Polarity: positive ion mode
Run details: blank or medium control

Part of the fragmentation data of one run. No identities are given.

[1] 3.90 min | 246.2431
119.0856, 7.4
143.0070, 5.9
168.0133, 8.5
174.9905, 6.2
191.0430, 7.1
205.0104, 6.2
209.0913, 7.4
227.9997, 8.8
235.0594, 8.8
246.2404, 100.0

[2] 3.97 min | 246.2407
88.0739, 7.4
129.9388, 5.8
175.0239, 9.6
191.0224, 5.4
201.0888, 6.4
218.0738, 5.1
228.2283, 7.4
246.2438, 100.0

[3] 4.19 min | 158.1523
99.0418, 7.1
146.9937, 5.2
158.1547, 100.0

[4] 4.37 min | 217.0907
111.0123, 44.6
119.0975, 48.2
131.0208, 80.4
146.9961, 41.1
170.9985, 48.2
175.0625, 57.2
185.0806, 53.6
190.0493, 67.9
193.0002, 100.0
200.1749, 60.7

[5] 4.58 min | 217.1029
128.9989, 11.6
150.9392, 11.2
156.9831, 8.8
170.0103, 15.0
170.0745, 11.2
170.9794, 7.8
175.9123, 10.5
184.9897, 10.2
203.0049, 8.5
217.1023, 100.0

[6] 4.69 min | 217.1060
133.9301, 5.2
153.9825, 4.8
169.0065, 7.3
190.9425, 10.2
198.0510, 8.2
198.1172, 5.2
211.0107, 11.4
212.9865, 8.2
213.0918, 7.0
217.1050, 100.0

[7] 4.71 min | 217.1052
112.9880, 7.5
113.0623, 7.9
141.0944, 8.6
160.9877, 11.0
174.9587, 7.5
183.0167, 6.8
193.0032, 7.5
198.9484, 10.6
204.0381, 7.2
217.1031, 100.0

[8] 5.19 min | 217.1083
105.0313, 50.0
124.0271, 100.0
139.0397, 50.0
149.0970, 92.9
160.0733, 52.4
169.0963, 66.7
174.9940, 90.5
194.0078, 57.2
205.0011, 88.1
213.9788, 59.5

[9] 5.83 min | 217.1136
74.9292, 79.2
97.0275, 95.9
110.9752, 95.9
117.9941, 100.0
134.8878, 75.0
152.9746, 87.5
157.0275, 75.0
159.0914, 70.8
173.0226, 87.5
174.0930, 83.3

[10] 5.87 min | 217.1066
133.9338, 10.8
161.0437, 6.8
174.0543, 6.5
174.9663, 8.2
174.9845, 6.0
177.0085, 8.5
179.0631, 4.8
191.9796, 10.8
200.1997, 4.5
217.1061, 100.0

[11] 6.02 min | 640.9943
109.1017, 83.7
204.9685, 60.4
244.9161, 74.4
317.1264, 67.4
407.1821, 90.7
426.3201, 100.0
566.5297, 76.8
609.3583, 79.1
621.0132, 67.4
638.3085, 65.1

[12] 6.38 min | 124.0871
84.9576, 6.9
107.0533, 5.0
124.0857, 100.0

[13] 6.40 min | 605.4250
120.0239, 7.1
208.9880, 9.3
250.9306, 7.4
394.9340, 8.4
398.0831, 6.8
482.0048, 7.4
485.0244, 8.7
561.0906, 9.8
603.3859, 12.8
605.4266, 100.0

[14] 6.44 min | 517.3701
205.9921, 6.5
235.0842, 6.8
263.0277, 6.8
399.0694, 8.7
421.8151, 7.5
478.9651, 8.4
487.3760, 7.1
498.3960, 7.8
499.3461, 7.8
517.3751, 100.0

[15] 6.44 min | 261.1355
85.0266, 46.1
92.9454, 61.6
118.0012, 100.0
163.1482, 48.7
205.0043, 87.2
205.0874, 48.7
206.0023, 74.3
214.0021, 84.6
219.0484, 51.3
244.9533, 51.3

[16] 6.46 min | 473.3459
81.0674, 8.8
245.0398, 7.5
245.0681, 10.0
310.1467, 10.0
340.9978, 9.7
390.3166, 8.5
413.2308, 8.1
429.2495, 8.1
470.7767, 11.3
473.3489, 100.0

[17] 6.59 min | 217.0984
161.0810, 89.6
171.1905, 62.1
174.9908, 75.9
177.0070, 69.0
183.1143, 100.0
184.0905, 58.6
198.0180, 82.8
201.0090, 69.0

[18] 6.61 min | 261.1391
146.9895, 71.0
155.0051, 100.0
183.9311, 83.9
203.0540, 67.7
207.0762, 83.9
216.0682, 64.5
242.1757, 80.6

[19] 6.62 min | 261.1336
136.1105, 4.1
157.0111, 5.4
174.9773, 5.8
187.9878, 6.6
202.1259, 10.7
248.0452, 8.0
261.1304, 100.0

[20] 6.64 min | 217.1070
184.2176, 8.9
198.1197, 8.9
217.1040, 100.0

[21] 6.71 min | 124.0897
84.9602, 4.1
124.0866, 100.0

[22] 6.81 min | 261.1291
98.0675, 4.9
189.1826, 6.3
199.0612, 6.3
261.1290, 100.0

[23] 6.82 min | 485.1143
141.1586, 7.4
143.0130, 6.0
223.0716, 7.4
243.9525, 8.0
284.0468, 6.0
299.0765, 9.1
396.0796, 6.6
406.0095, 12.1
483.3297, 11.8
485.1137, 100.0

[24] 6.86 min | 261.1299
80.9441, 4.9
95.0839, 5.9
124.0515, 5.1
183.9849, 10.3
219.1699, 5.1
237.8784, 4.7
239.0802, 4.4
261.1291, 100.0

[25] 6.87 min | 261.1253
84.0453, 80.0
122.9990, 100.0
185.0104, 57.1
219.1631, 51.4
225.0170, 68.5
239.0220, 60.0
259.0827, 57.1

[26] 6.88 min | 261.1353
134.0600, 7.6
175.1455, 7.6
200.1151, 5.2
212.0951, 6.1
247.0105, 7.3
261.1321, 100.0

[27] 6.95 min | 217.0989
148.0898, 100.0
167.0357, 82.1

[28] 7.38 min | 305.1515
141.0917, 81.5
207.0661, 70.3
233.0378, 59.2
275.2231, 81.5
283.0297, 70.3
283.1636, 100.0
289.0452, 85.2
303.1199, 74.1
303.1474, 70.3

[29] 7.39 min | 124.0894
83.0616, 10.7
124.0856, 100.0

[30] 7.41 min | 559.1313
80.9467, 5.4
225.0580, 8.1
238.9698, 5.0
281.3193, 7.8
298.1717, 6.4
357.0737, 6.7
373.0926, 23.9
410.1823, 5.9
440.9793, 6.1
559.1299, 100.0
